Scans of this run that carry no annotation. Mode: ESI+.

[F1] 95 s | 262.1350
96.048;5
97.028;14
112.112;5
115.037;6
127.042;8
144.066;21
162.076;9
226.143;9
244.155;100
245.159;10

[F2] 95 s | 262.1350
96.045;4
97.028;16
112.112;6
115.040;8
127.038;5
144.066;27
162.079;8
226.143;8
244.155;100
245.158;8

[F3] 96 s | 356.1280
100.112;8
153.054;5
194.105;100
195.096;14
195.105;11
197.086;8
199.247;5
222.074;4
254.138;5
282.938;4

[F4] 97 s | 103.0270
51.022;10
77.038;100
77.045;26
78.042;9
101.037;4

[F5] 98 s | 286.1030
70.061;11
94.040;18
112.081;18
124.125;18
213.067;22
222.062;46
224.070;12
226.160;11
240.079;100
270.165;17

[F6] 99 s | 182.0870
97.972;12
105.038;8
107.081;15
109.080;9
122.098;100
122.107;34
123.102;17
136.081;9
137.118;8
140.045;9

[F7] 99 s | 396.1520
100.114;20
128.070;18
138.054;16
146.049;24
146.057;13
215.081;15
234.124;100
234.142;25
254.032;13
314.136;17

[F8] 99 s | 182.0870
93.074;8
97.971;39
100.933;10
106.066;10
119.088;11
122.097;100
123.092;8
123.103;13
136.117;22
165.107;7

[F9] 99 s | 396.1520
100.112;10
132.034;10
146.067;11
155.042;10
210.051;35
234.125;100
234.135;33
235.127;29
239.075;16
282.145;10

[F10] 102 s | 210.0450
91.051;5
91.057;7
103.056;11
117.056;6
117.063;5
118.064;15
120.079;5
146.061;100
147.066;5
164.070;4

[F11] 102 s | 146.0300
89.039;5
90.046;5
91.054;63
92.052;6
92.059;5
116.049;10
117.058;100
118.065;93
119.069;4
128.050;5

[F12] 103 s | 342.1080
110.060;6
111.049;7
155.097;6
160.084;9
180.071;14
180.089;100
181.080;7
181.090;12
182.930;7
296.176;8

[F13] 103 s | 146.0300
65.041;5
90.045;4
91.055;63
92.053;9
92.062;6
102.035;5
116.048;6
117.057;94
118.065;100
128.049;12

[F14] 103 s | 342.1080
151.060;14
180.086;100
180.096;49
181.090;16
198.077;8
201.962;14
210.036;9
251.048;11
283.086;11
296.154;10

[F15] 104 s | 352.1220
88.041;10
97.026;8
149.056;10
171.097;13
173.068;17
190.101;100
209.139;9
280.160;9
293.826;14
334.195;10

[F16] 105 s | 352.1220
115.035;16
120.087;27
139.070;14
146.063;15
173.063;14
190.088;21
190.100;100
229.077;14
256.105;18
280.160;21

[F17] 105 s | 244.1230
83.085;22
96.044;17
96.050;29
97.028;100
97.035;29
100.116;16
112.115;19
115.041;43
127.040;24
144.066;98

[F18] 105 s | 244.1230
69.035;19
83.085;21
96.044;18
97.029;100
112.111;23
115.040;17
127.038;26
144.071;43
162.081;13
226.147;18

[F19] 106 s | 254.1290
70.064;10
94.066;11
124.075;9
125.072;23
156.054;12
167.118;37
168.128;13
195.114;100
196.112;11
196.125;17

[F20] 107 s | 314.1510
70.066;18
97.028;14
97.036;8
112.076;54
130.100;4
136.062;100
140.071;36
158.093;5
164.061;5
175.119;19

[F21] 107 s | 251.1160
110.071;22
110.076;21
118.063;21
122.099;18
146.061;72
146.072;36
149.024;100
149.033;28
192.067;16
193.053;22

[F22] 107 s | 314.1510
70.064;26
97.028;21
97.035;9
112.075;51
112.084;23
136.063;100
140.070;52
164.056;17
175.119;26
213.129;10

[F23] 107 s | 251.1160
110.074;52
146.058;57
146.068;18
147.064;17
149.022;100
150.097;20
164.065;19
164.076;22
192.062;21
193.052;19

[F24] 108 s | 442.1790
118.074;16
118.085;100
118.093;55
120.091;9
145.016;9
222.068;18
232.053;9
265.112;9
322.086;39
388.170;9

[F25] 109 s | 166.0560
77.039;15
91.054;10
93.070;7
103.054;100
104.058;6
120.081;87
121.084;5

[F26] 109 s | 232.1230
55.057;13
72.047;15
83.086;23
85.027;29
114.054;23
132.065;66
214.139;50
214.146;100
214.157;20
215.156;13

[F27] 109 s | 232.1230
85.031;27
96.050;16
104.056;20
114.055;39
114.063;39
132.063;31
132.071;21
158.065;15
214.144;100
214.154;35

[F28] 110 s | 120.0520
77.039;100
78.043;5
91.054;40
102.046;9
103.054;76
104.057;5
118.065;6

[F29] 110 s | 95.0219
50.016;7
50.021;3
51.021;11
51.025;15
51.030;3
67.058;17
77.037;100
77.042;73
77.046;35
78.051;4

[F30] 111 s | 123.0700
78.046;29
80.048;33
80.056;28
80.062;79
94.065;51
107.061;29
107.068;100
107.074;27
108.071;28
121.087;48

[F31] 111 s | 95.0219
50.019;4
51.024;16
77.037;100
77.044;48
78.042;7

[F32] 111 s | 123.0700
77.039;29
79.056;83
80.048;45
80.055;64
94.058;26
107.063;48
107.076;45
108.076;100
120.080;42
121.088;23

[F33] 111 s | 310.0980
84.047;30
97.030;16
105.075;24
112.040;16
120.082;69
130.062;29
132.082;100
161.074;21
186.097;20
264.129;21

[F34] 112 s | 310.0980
97.032;25
120.075;24
120.084;100
129.069;17
130.061;11
132.078;29
132.088;15
136.079;18
177.999;11
264.125;53

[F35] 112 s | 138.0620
77.042;7
79.059;8
91.063;12
93.069;16
94.066;100
95.074;57
96.083;10
108.082;31
110.093;13
123.065;15

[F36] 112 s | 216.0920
55.055;22
55.061;18
70.028;21
72.078;18
72.083;100
74.024;28
88.045;22
147.997;28
175.011;47
175.020;21

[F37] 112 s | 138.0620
77.038;22
93.066;15
94.064;52
94.073;64
95.075;100
96.077;21
105.061;20
108.081;40
108.088;31
124.067;12

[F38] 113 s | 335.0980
95.095;48
110.104;51
133.973;42
170.997;86
173.074;69
173.139;100
177.072;62
204.047;80
276.135;56
277.127;55

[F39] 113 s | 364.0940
120.081;10
130.063;10
167.020;9
181.979;11
192.113;13
202.070;100
222.070;10
235.111;11
250.109;11
347.046;26

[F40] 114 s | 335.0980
69.039;64
70.065;72
133.911;82
136.079;69
138.049;92
146.030;64
152.986;94
195.068;63
204.038;69
225.112;100

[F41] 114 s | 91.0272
61.002;5
61.013;9
62.021;9
63.019;6
63.025;39
63.987;5
65.040;100

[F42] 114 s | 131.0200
77.035;25
77.039;100
89.041;8
90.045;5
91.058;6
91.064;7
103.054;66
103.061;18
104.048;5
117.064;5

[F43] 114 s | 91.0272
62.018;14
63.023;5
65.039;100

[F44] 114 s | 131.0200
77.040;97
78.045;6
93.061;5
102.047;20
103.055;100
104.056;5
104.064;9
115.053;5
117.057;8
117.072;7

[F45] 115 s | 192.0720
106.065;21
121.090;36
130.066;21
131.073;100
132.078;13
145.089;14
146.093;38
146.104;25
147.102;24
148.112;13

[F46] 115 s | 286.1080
70.067;45
112.075;60
112.082;31
140.071;16
213.067;26
222.064;36
222.076;37
223.070;15
240.078;100
241.079;15

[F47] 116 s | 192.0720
120.081;8
121.086;13
121.094;11
122.091;10
130.065;28
131.072;100
145.087;15
146.096;46
148.113;8
174.090;24

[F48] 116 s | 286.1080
70.063;17
70.067;37
112.074;76
126.094;21
181.099;17
213.067;41
222.062;27
222.073;20
240.073;100
240.089;52

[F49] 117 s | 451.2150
120.087;93
126.061;100
128.068;65
128.078;71
130.099;70
144.076;68
249.098;75
272.002;67
374.164;75
391.175;87

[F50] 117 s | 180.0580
71.061;8
110.035;91
122.063;8
135.031;100
136.035;8
137.081;12
147.052;7
162.079;10
163.062;8
165.064;7

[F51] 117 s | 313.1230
70.062;8
70.068;11
70.074;6
97.029;13
112.089;11
136.063;100
155.085;9
164.057;12
164.065;9
213.129;9

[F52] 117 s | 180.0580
82.041;7
110.035;92
122.059;10
135.030;100
136.037;13
137.081;13
147.054;8
162.077;10
163.063;14
165.064;7

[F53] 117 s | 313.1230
70.064;25
97.026;6
97.033;19
112.088;13
112.093;5
119.042;5
136.062;100
136.069;33
155.092;10
164.056;7

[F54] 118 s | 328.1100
120.075;26
120.083;65
132.077;34
132.086;39
198.091;33
246.112;25
264.119;100
264.132;69
265.129;30
292.112;30

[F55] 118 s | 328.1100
120.083;100
124.038;18
132.077;24
132.083;70
143.059;19
164.108;18
198.092;18
246.120;18
264.123;63
292.119;44

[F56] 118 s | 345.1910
72.086;23
123.042;59
123.052;36
171.147;22
171.156;23
183.066;100
185.065;29
185.169;21
232.117;22
233.149;22

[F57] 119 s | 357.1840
84.083;17
129.101;66
129.108;21
130.051;18
130.085;74
131.093;27
147.111;16
147.121;17
183.112;100
227.160;26

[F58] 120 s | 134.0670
77.038;73
77.045;58
79.055;100
81.073;14
91.053;33
106.063;66
106.072;24
118.066;32
119.078;18
132.078;19

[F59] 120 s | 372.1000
161.073;26
164.071;100
176.072;29
210.079;27
222.081;26
242.085;88
288.086;88
289.095;33
308.110;24
336.107;25

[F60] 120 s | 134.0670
77.039;100
77.045;50
79.048;11
79.056;70
81.070;15
81.076;20
91.062;28
106.067;83
116.052;19
118.064;14

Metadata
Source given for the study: cover crops
Preparation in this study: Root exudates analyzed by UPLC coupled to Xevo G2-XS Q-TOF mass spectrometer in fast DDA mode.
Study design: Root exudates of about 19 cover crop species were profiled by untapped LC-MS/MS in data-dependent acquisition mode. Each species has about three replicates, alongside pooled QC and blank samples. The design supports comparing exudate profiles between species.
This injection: material: root exudate
Title: CoverCrop RootExudates LCMS/MS DDA
